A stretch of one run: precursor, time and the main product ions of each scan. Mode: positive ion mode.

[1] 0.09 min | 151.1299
120.0796 (9) | 131.9999 (6) | 134.0963 (44) | 135.1040 (100) | 136.0457 (3) | 136.1053 (14)
151.1306 (18)

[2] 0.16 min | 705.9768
362.7766 (4) | 376.1729 (9) | 420.9084 (5) | 434.9262 (7) | 455.9901 (11) | 490.9620 (6)
497.9409 (8) | 513.8584 (6) | 521.8019 (9) | 545.8401 (8) | 558.8475 (8) | 561.9995 (5)
582.0108 (8) | 602.0197 (6) | 602.0563 (7) | 603.0319 (9) | 605.3375 (11) | 606.9985 (9)
617.8733 (6) | 622.0308 (7) | 633.0639 (12) | 644.0103 (100) | 645.0123 (14) | 651.7271 (4)
654.9828 (5) | 658.7625 (9) | 668.0817 (7) | 685.9697 (10) | 704.0317 (6) | 705.9803 (23)

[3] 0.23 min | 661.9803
259.9641 (5) | 267.0975 (5) | 300.9106 (6) | 331.2244 (6) | 360.8989 (7) | 376.1884 (7)
394.8145 (7) | 406.8032 (7) | 425.8799 (6) | 430.3891 (6) | 454.7839 (4) | 457.9514 (7)
490.9091 (8) | 491.1340 (5) | 494.8857 (6) | 501.9681 (5) | 516.5146 (8) | 553.7873 (4)
553.8857 (8) | 558.8899 (5) | 593.9914 (6) | 602.0270 (5) | 603.9232 (3) | 614.8939 (6)
634.7476 (3) | 644.0222 (3) | 648.5809 (3) | 650.0465 (5) | 655.9866 (3) | 659.2224 (5)
659.9830 (100) | 661.9774 (14)

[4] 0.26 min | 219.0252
118.9196 (42) | 126.9680 (5) | 132.0067 (9) | 136.9304 (100) | 154.9404 (18) | 155.9030 (7)
158.1100 (7) | 160.9934 (13) | 163.9450 (8) | 166.1835 (4) | 171.9567 (5) | 172.9533 (16)
177.9612 (8) | 178.1869 (5) | 178.9236 (8) | 181.9557 (11) | 190.9611 (7) | 191.0322 (10)
192.8962 (7) | 193.9508 (7) | 195.9682 (6) | 196.9725 (10) | 198.2174 (8) | 200.9503 (8)
205.9407 (7) | 205.9892 (10) | 217.1009 (10) | 219.0273 (8)

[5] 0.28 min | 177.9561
98.9736 (16) | 104.0148 (13) | 105.0015 (12) | 112.9894 (12) | 114.0007 (15) | 118.0856 (26)
118.9203 (44) | 127.9431 (11) | 128.9491 (11) | 131.0052 (11) | 133.9299 (11) | 134.9545 (10)
136.9313 (100) | 137.9277 (6) | 138.9815 (9) | 141.0137 (14) | 142.9465 (15) | 144.9283 (13)
145.0361 (8) | 146.0108 (10) | 146.0950 (13) | 154.9416 (77) | 158.9958 (13) | 159.9547 (12)
160.9783 (14) | 161.0659 (11) | 161.9798 (8) | 164.9901 (12) | 166.9618 (13) | 168.0047 (15)
172.9510 (18)

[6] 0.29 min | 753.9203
119.0361 (10) | 132.9039 (100) | 136.0602 (76) | 256.8990 (12) | 329.8747 (12) | 378.8217 (15)
383.8624 (10) | 385.9083 (8) | 386.9882 (9) | 391.1296 (9) | 394.8540 (12) | 399.8566 (9)
405.9286 (7) | 409.8193 (12) | 411.7596 (11) | 415.9865 (8) | 416.9003 (7) | 462.8666 (7)
479.1017 (10) | 504.9328 (9) | 535.0232 (10) | 550.8453 (10) | 552.7480 (8) | 557.1995 (9)
558.7629 (10) | 563.0143 (9) | 565.8466 (13) | 572.8701 (10) | 579.8794 (9) | 588.7070 (7)
602.0319 (10) | 622.0262 (34) | 677.9484 (8) | 678.9795 (10) | 706.9867 (8) | 732.7877 (11)

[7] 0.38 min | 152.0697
107.0693 (3) | 108.0377 (3) | 110.0117 (4) | 110.9726 (4) | 115.9555 (4) | 118.0674 (6)
120.0792 (10) | 121.0837 (5) | 128.9875 (3) | 130.9341 (4) | 130.9660 (5) | 131.9998 (6)
133.0848 (3) | 134.0588 (5) | 134.0939 (32) | 135.1031 (59) | 136.1061 (12) | 137.1085 (3)
139.0237 (3) | 149.1077 (4) | 150.0123 (3) | 150.0777 (5) | 150.1267 (100) | 152.0677 (5)

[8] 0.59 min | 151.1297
91.0647 (5) | 93.0679 (4) | 105.0703 (4) | 106.0676 (5) | 107.0711 (4) | 108.0776 (4)
108.9848 (3) | 110.0053 (5) | 110.9754 (3) | 120.0793 (14) | 131.9995 (3) | 132.0799 (3)
134.0967 (50) | 135.1037 (100) | 136.1063 (32) | 136.9315 (5) | 137.1132 (4) | 139.0613 (5)
148.1080 (4) | 149.1191 (6) | 151.1308 (13)

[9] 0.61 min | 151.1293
94.0690 (4) | 100.9903 (4) | 109.9802 (4) | 114.9418 (3) | 115.9619 (4) | 120.0808 (7)
132.0017 (7) | 133.0858 (4) | 134.0961 (31) | 134.9476 (4) | 135.1033 (100) | 136.1059 (10)
148.1129 (3) | 149.0785 (4) | 151.1297 (25)

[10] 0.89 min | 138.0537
92.0493 (8) | 94.0635 (9) | 107.0137 (9) | 118.9158 (7) | 120.0433 (11) | 121.0886 (8)
122.1152 (8) | 123.0649 (9) | 136.1134 (23) | 138.0537 (100)

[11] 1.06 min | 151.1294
104.0107 (4) | 104.0472 (5) | 104.9077 (4) | 106.0667 (5) | 107.0714 (4) | 110.9759 (3)
116.9628 (3) | 120.0809 (23) | 120.9611 (3) | 121.0881 (4) | 123.0340 (4) | 128.0129 (4)
128.9830 (3) | 132.0036 (13) | 132.0822 (6) | 134.0955 (51) | 134.9614 (4) | 134.9776 (4)
135.1029 (100) | 136.0038 (4) | 136.1057 (21) | 136.9268 (5) | 137.1132 (3) | 140.9547 (7)
151.1296 (23)

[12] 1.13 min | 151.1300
93.0680 (6) | 105.0342 (6) | 105.0526 (5) | 106.0094 (5) | 107.0775 (5) | 110.9741 (5)
118.0631 (7) | 120.0814 (13) | 127.9927 (6) | 128.0161 (7) | 128.9877 (5) | 132.0022 (4)
132.9643 (5) | 133.0033 (7) | 133.9921 (5) | 134.0944 (29) | 135.1044 (100) | 136.1076 (10)
147.0492 (7) | 151.1313 (19)

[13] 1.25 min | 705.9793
300.9209 (8) | 352.9355 (10) | 365.1344 (8) | 368.2213 (8) | 435.3579 (7) | 442.9359 (5)
454.2027 (8) | 454.4020 (9) | 514.5399 (13) | 518.0128 (6) | 519.7718 (7) | 526.7874 (6)
538.0103 (8) | 538.5090 (10) | 545.8168 (7) | 566.8554 (10) | 576.8640 (8) | 582.0246 (6)
602.0075 (15) | 603.0236 (6) | 604.0264 (7) | 619.1602 (7) | 622.0327 (7) | 627.8669 (7)
631.8227 (6) | 639.2985 (5) | 640.7586 (6) | 641.0156 (11) | 643.0731 (8) | 644.0126 (100)
644.1586 (7) | 645.0034 (18) | 646.0235 (5) | 659.9532 (6) | 663.9728 (7) | 705.9734 (13)

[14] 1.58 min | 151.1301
107.0714 (6) | 109.0867 (7) | 110.0053 (10) | 110.9718 (7) | 120.0787 (37) | 124.0095 (9)
128.8836 (8) | 128.9830 (6) | 131.9999 (13) | 133.0905 (10) | 134.0959 (48) | 135.1033 (100)
136.1081 (37) | 136.9315 (9) | 136.9781 (7) | 137.1132 (7) | 146.0301 (7) | 146.0974 (5)
151.1302 (26)

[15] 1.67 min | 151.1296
95.0599 (6) | 104.0493 (10) | 110.0053 (3) | 110.9718 (7) | 120.0807 (14) | 121.0816 (7)
123.0650 (7) | 132.0033 (7) | 134.0955 (36) | 135.1036 (100) | 136.1082 (14) | 137.1086 (8)
151.1328 (20)

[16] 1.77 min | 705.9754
262.9537 (10) | 320.9534 (7) | 354.9949 (13) | 364.9824 (15) | 389.8711 (8) | 413.3725 (6)
419.4562 (15) | 447.0292 (7) | 485.9960 (15) | 517.9993 (9) | 525.9518 (15) | 536.8754 (9)
553.0242 (9) | 568.8568 (9) | 581.5004 (8) | 582.0092 (9) | 583.0708 (13) | 598.1853 (9)
602.0247 (6) | 622.0435 (10) | 637.9205 (8) | 640.0020 (5) | 644.0074 (100) | 645.0106 (18)
645.1844 (11) | 646.0997 (6) | 657.0729 (6) | 664.1780 (8) | 686.9688 (12) | 705.9819 (19)

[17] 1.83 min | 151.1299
91.0552 (12) | 92.0550 (5) | 107.0652 (5) | 110.0094 (6) | 110.9717 (4) | 113.8626 (3)
116.9283 (5) | 118.9839 (4) | 120.0766 (11) | 124.0161 (5) | 132.0025 (9) | 134.0971 (34)
134.9402 (5) | 135.1037 (100) | 136.1035 (8) | 143.0511 (6) | 146.9960 (5) | 148.1057 (6)
151.1302 (33)

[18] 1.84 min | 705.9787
217.0832 (5) | 220.9533 (6) | 365.1342 (4) | 401.7530 (7) | 405.9043 (7) | 414.9559 (7)
441.2869 (4) | 444.9233 (7) | 446.3896 (11) | 457.9980 (4) | 472.9355 (5) | 480.8760 (6)
538.0147 (7) | 564.4553 (8) | 566.9404 (6) | 568.8043 (6) | 581.2458 (5) | 582.0084 (7)
585.3169 (8) | 597.2167 (6) | 602.0275 (17) | 602.1146 (5) | 617.1807 (4) | 621.7725 (5)
622.0234 (11) | 624.0126 (5) | 639.8115 (5) | 644.0094 (100) | 645.0090 (14) | 646.0184 (5)
648.0738 (4) | 651.1172 (5) | 660.1268 (5) | 665.9663 (5) | 689.9868 (5) | 705.9755 (13)

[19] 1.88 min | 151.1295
90.9755 (12) | 105.9991 (7) | 115.0571 (9) | 117.0704 (18) | 120.0792 (21) | 121.0815 (11)
124.0139 (11) | 128.0174 (9) | 128.9807 (10) | 129.0123 (7) | 132.0045 (12) | 134.0960 (55)
135.1029 (100) | 136.1064 (22) | 136.9291 (13) | 137.1108 (9) | 141.9915 (14) | 142.1670 (11)
151.1288 (39)

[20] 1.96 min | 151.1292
88.0102 (5) | 94.0632 (5) | 107.0714 (6) | 110.0094 (4) | 110.9711 (6) | 118.0609 (6)
119.0121 (5) | 120.0774 (4) | 120.8889 (4) | 121.0246 (5) | 122.1020 (5) | 128.9830 (7)
132.0029 (5) | 134.0956 (29) | 135.0654 (3) | 135.1032 (100) | 136.1092 (6) | 137.0176 (4)
148.1154 (5) | 149.0542 (5) | 149.1196 (5) | 151.1303 (27)

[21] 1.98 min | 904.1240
203.0576 (9) | 283.1049 (59) | 283.3333 (4) | 284.1068 (7) | 284.1580 (4) | 286.6936 (4)
363.9337 (5) | 405.8243 (4) | 464.8597 (9) | 488.9620 (5) | 512.9204 (6) | 535.0784 (5)
554.0402 (5) | 564.5596 (7) | 587.9346 (5) | 595.9337 (4) | 595.9725 (5) | 616.9090 (4)
622.0159 (4) | 631.8827 (5) | 639.4192 (6) | 644.0079 (100) | 644.1218 (5) | 645.0084 (20)
645.4119 (5) | 646.0037 (4) | 646.9421 (5) | 681.8143 (6) | 682.9373 (8) | 684.9672 (5)
689.0412 (4) | 698.8661 (5) | 748.0754 (5) | 756.9141 (4) | 796.7944 (6) | 882.1545 (4)

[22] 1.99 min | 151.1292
90.0307 (10) | 92.0474 (12) | 94.0671 (7) | 106.0627 (8) | 108.0829 (14) | 110.9718 (10)
113.9646 (14) | 120.0795 (52) | 122.0954 (15) | 128.9875 (13) | 132.0019 (23) | 133.0079 (11)
133.0928 (15) | 134.0960 (33) | 135.1028 (100) | 136.1035 (27) | 136.9385 (13) | 148.1057 (13)
151.1294 (35)

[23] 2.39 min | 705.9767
107.9670 (16) | 204.9764 (8) | 285.9489 (9) | 311.9609 (14) | 357.9934 (8) | 381.8840 (10)
412.9314 (8) | 451.9277 (8) | 452.9352 (5) | 455.9815 (9) | 501.1256 (16) | 523.6492 (7)
540.0109 (8) | 543.0212 (7) | 558.0150 (13) | 565.9838 (9) | 570.9756 (12) | 578.0691 (7)
593.9827 (9) | 602.0240 (11) | 622.2938 (5) | 641.0104 (6) | 641.9227 (9) | 644.0099 (100)
645.0057 (41) | 646.0103 (18) | 685.9623 (7) | 704.4171 (7) | 705.9840 (8)

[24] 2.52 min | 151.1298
106.0052 (7) | 106.0626 (6) | 110.9786 (8) | 118.9687 (3) | 119.0773 (5) | 120.0849 (13)
121.0793 (5) | 122.0602 (4) | 128.9807 (7) | 132.0059 (15) | 134.0081 (6) | 134.0956 (28)
134.8920 (5) | 134.9452 (7) | 135.0007 (6) | 135.1038 (100) | 136.1074 (11) | 137.0456 (3)
148.1129 (5) | 149.1125 (7) | 151.1302 (18)

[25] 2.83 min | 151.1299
93.0679 (5) | 95.0696 (4) | 103.0508 (4) | 104.0066 (4) | 106.0032 (5) | 107.0755 (6)
110.0574 (5) | 110.9780 (8) | 116.9283 (4) | 119.0708 (3) | 120.0808 (15) | 121.0819 (4)
122.0250 (3) | 122.0602 (3) | 128.9875 (5) | 132.0021 (8) | 132.9344 (5) | 134.0950 (40)
135.1034 (100) | 136.1089 (8) | 137.0829 (3) | 148.1105 (4) | 151.1283 (27)

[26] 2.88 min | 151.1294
91.0538 (4) | 103.0546 (4) | 107.0667 (5) | 116.0541 (4) | 119.0664 (3) | 120.0805 (7)
121.0815 (3) | 122.0183 (4) | 122.0965 (4) | 131.0685 (3) | 131.9998 (9) | 134.0943 (32)
134.9416 (5) | 135.1036 (100) | 135.1533 (3) | 136.1060 (20) | 137.1132 (4) | 147.0057 (5)
149.1125 (3) | 151.1295 (14)

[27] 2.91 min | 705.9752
151.0533 (15) | 228.9709 (10) | 244.9515 (10) | 280.9431 (10) | 371.8813 (11) | 379.3370 (10)
382.9310 (8) | 395.9462 (12) | 402.9707 (10) | 415.8403 (11) | 415.9540 (13) | 443.3925 (13)
455.9773 (17) | 460.8776 (7) | 493.1782 (8) | 505.0226 (11) | 512.9024 (12) | 536.6447 (16)
546.3795 (8) | 570.8806 (8) | 582.0139 (14) | 599.4027 (9) | 602.0195 (20) | 613.7740 (10)
621.6487 (14) | 644.0026 (100) | 645.0043 (22) | 646.0242 (11) | 648.4288 (9) | 649.2145 (12)
663.0346 (11) | 664.1471 (9) | 665.9229 (13) | 667.4285 (9) | 691.2527 (12) | 705.9818 (38)

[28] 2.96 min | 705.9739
143.0773 (9) | 267.9894 (13) | 329.9434 (13) | 371.9734 (10) | 379.8605 (13) | 392.4413 (13)
460.4377 (16) | 465.7054 (9) | 466.4530 (16) | 471.2881 (16) | 475.2281 (9) | 509.7072 (15)
518.5202 (13) | 529.4629 (16) | 531.8101 (9) | 535.9442 (9) | 582.0204 (14) | 584.5037 (12)
591.9709 (10) | 602.0126 (11) | 609.8113 (12) | 617.2007 (11) | 624.9578 (10) | 630.9575 (10)
639.1223 (13) | 642.5785 (11) | 642.8156 (13) | 643.5525 (9) | 644.0119 (100) | 645.0161 (29)
646.0267 (12) | 646.3577 (10) | 648.0031 (13) | 651.0921 (10) | 651.7931 (14) | 705.9828 (26)

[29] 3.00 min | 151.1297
88.0065 (8) | 101.0362 (7) | 105.0709 (6) | 106.0032 (5) | 110.9725 (7) | 116.9262 (5)
120.0793 (13) | 122.0920 (8) | 124.0095 (7) | 128.9852 (6) | 129.0644 (7) | 130.9706 (6)
131.0025 (4) | 131.9987 (6) | 132.0799 (4) | 134.0956 (28) | 135.1031 (100) | 135.1487 (6)
136.1085 (17) | 136.9338 (6) | 146.9985 (4) | 151.1284 (39)

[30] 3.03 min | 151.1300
100.9564 (4) | 107.0446 (5) | 110.0073 (5) | 110.9738 (4) | 111.0221 (5) | 112.0162 (5)
116.9735 (4) | 118.0652 (5) | 120.0812 (12) | 121.0136 (6) | 121.0925 (6) | 122.0995 (5)
132.0021 (4) | 132.0822 (3) | 132.0982 (4) | 134.0958 (31) | 135.1030 (100) | 136.1074 (14)
146.0325 (5) | 149.1174 (4) | 151.1278 (22)

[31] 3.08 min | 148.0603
104.0108 (22) | 105.0281 (16) | 106.0032 (21) | 118.0653 (15) | 120.0777 (19) | 122.0954 (18)
124.0150 (13) | 128.9491 (11) | 130.9501 (17) | 132.0067 (29) | 133.9644 (11) | 134.0947 (84)
134.9452 (12) | 135.1039 (100) | 146.0590 (13)

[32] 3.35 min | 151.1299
108.0829 (7) | 110.9717 (4) | 115.0528 (7) | 115.9791 (7) | 120.0774 (11) | 122.0800 (5)
131.0025 (6) | 132.0181 (4) | 134.0950 (38) | 134.9406 (7) | 135.0400 (6) | 135.1040 (100)
136.1056 (14) | 137.1738 (3) | 138.0901 (6) | 149.1806 (3) | 151.1287 (11)

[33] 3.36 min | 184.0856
97.9586 (17) | 98.9586 (14) | 101.9488 (31) | 106.9067 (15) | 107.0467 (13) | 109.9906 (20)
114.9547 (16) | 115.0524 (100) | 116.9520 (19) | 116.9735 (18) | 126.9455 (14) | 135.9458 (15)
136.9687 (15) | 140.0464 (15) | 141.9566 (12) | 142.0676 (47) | 142.9988 (13) | 143.0630 (18)
143.9567 (16) | 147.9289 (13) | 152.0652 (13) | 155.0617 (14) | 156.0830 (12) | 159.9723 (15)
161.0692 (35) | 165.0182 (18) | 165.1409 (22) | 167.0621 (13) | 167.9817 (18) | 168.0630 (23)
169.0627 (12) | 170.0464 (16) | 174.9052 (21) | 179.0511 (13) | 181.9041 (13) | 182.0844 (37)

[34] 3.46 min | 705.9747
234.9512 (10) | 255.2080 (7) | 275.9782 (6) | 282.1219 (8) | 284.9873 (10) | 285.1653 (8)
337.9810 (10) | 358.8677 (9) | 371.0260 (8) | 390.4254 (10) | 398.3537 (10) | 417.9413 (7)
465.9159 (8) | 486.9485 (8) | 497.9543 (7) | 498.4118 (6) | 524.9481 (8) | 542.9286 (9)
582.0221 (8) | 583.0419 (9) | 593.6718 (9) | 616.9041 (7) | 620.5823 (8) | 622.0318 (20)
634.0258 (7) | 635.1437 (5) | 644.0067 (100) | 645.0104 (23) | 645.1288 (8) | 646.0593 (8)
680.8637 (7) | 687.2244 (8) | 689.9976 (7) | 698.8556 (7) | 699.8398 (6) | 702.2163 (7)

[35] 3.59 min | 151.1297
93.0545 (5) | 116.9327 (5) | 118.0696 (5) | 120.0797 (10) | 122.0559 (6) | 122.1021 (6)
129.0622 (4) | 132.0022 (5) | 133.0837 (7) | 134.0963 (30) | 135.1038 (100) | 136.1058 (15)
136.9222 (4) | 151.1307 (36)

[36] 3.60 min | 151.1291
87.9039 (4) | 103.0589 (3) | 104.0063 (3) | 106.0643 (5) | 108.0808 (4) | 110.9749 (4)
112.0036 (4) | 116.9327 (3) | 120.0819 (7) | 129.0260 (4) | 129.9886 (4) | 134.0948 (33)
135.1037 (100) | 136.1060 (29) | 137.1132 (3) | 139.9876 (3) | 151.1306 (15)

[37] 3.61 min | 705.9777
173.0887 (11) | 299.9965 (12) | 346.8675 (8) | 350.8412 (13) | 405.0510 (10) | 468.8461 (9)
498.2342 (12) | 540.9875 (11) | 554.9449 (8) | 560.9810 (13) | 562.0044 (7) | 576.8833 (10)
588.9052 (8) | 600.5290 (16) | 602.0028 (7) | 603.0287 (11) | 613.0596 (9) | 615.2495 (9)
620.0175 (9) | 621.9963 (11) | 622.0410 (10) | 626.4609 (9) | 636.9156 (9) | 640.4163 (9)
640.6580 (7) | 642.4072 (8) | 644.0104 (100) | 644.0981 (12) | 645.0064 (24) | 646.0319 (11)
647.0513 (7) | 647.1373 (7) | 657.4047 (9) | 685.9678 (9) | 702.9550 (8) | 705.9681 (8)

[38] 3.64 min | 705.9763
356.8798 (7) | 394.9728 (7) | 406.9318 (11) | 432.9902 (6) | 439.9755 (7) | 441.2078 (11)
445.8981 (13) | 459.9127 (7) | 469.8636 (14) | 503.8919 (5) | 504.0126 (8) | 531.1268 (10)
580.7426 (6) | 583.8642 (11) | 588.1761 (7) | 591.0031 (11) | 602.0300 (16) | 603.0140 (7)
606.9497 (7) | 614.3267 (10) | 616.1729 (6) | 619.7945 (7) | 622.0242 (11) | 630.8378 (11)
633.7854 (6) | 643.3256 (5) | 644.0088 (100) | 645.0181 (8) | 645.2301 (7) | 646.2365 (9)
653.1507 (9) | 665.9745 (6) | 668.9619 (10) | 676.8815 (8) | 689.9926 (8) | 705.9795 (25)

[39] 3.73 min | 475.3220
102.0532 (7) | 149.0082 (6) | 174.9159 (9) | 191.0020 (5) | 192.9406 (11) | 250.0143 (8)
262.8344 (10) | 263.0894 (6) | 278.9919 (5) | 312.8758 (8) | 315.9743 (8) | 331.2101 (4)
331.9204 (7) | 343.9677 (6) | 345.9453 (4) | 345.9897 (8) | 348.9353 (10) | 368.7296 (6)
371.3214 (9) | 380.0121 (7) | 380.9787 (7) | 385.2208 (4) | 391.9608 (8) | 400.8962 (8)
413.9111 (7) | 421.4683 (9) | 430.9470 (9) | 457.5298 (14) | 473.1049 (7) | 475.3240 (100)

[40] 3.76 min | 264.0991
120.0791 (13) | 129.0554 (9) | 132.0845 (8) | 135.0054 (7) | 137.0457 (9) | 138.0587 (10)
154.0721 (12) | 155.0098 (8) | 159.1177 (7) | 160.0504 (10) | 164.0406 (10) | 167.0236 (7)
168.9971 (7) | 169.0229 (7) | 169.0540 (8) | 172.1134 (11) | 174.1219 (7) | 174.8685 (7)
185.1152 (7) | 190.0598 (10) | 192.9986 (8) | 199.0637 (13) | 199.2303 (8) | 200.0740 (6)
200.9645 (7) | 201.1414 (7) | 209.0887 (8) | 212.0720 (7) | 222.0525 (7) | 223.9545 (7)
230.0565 (8) | 245.1263 (16) | 247.0657 (7) | 254.2806 (7) | 262.1315 (7) | 264.1019 (100)

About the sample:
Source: Actinomyces bovis
MS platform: maXis
Material: biofilm extract
Study: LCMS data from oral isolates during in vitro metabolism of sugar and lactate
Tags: oral bacteria
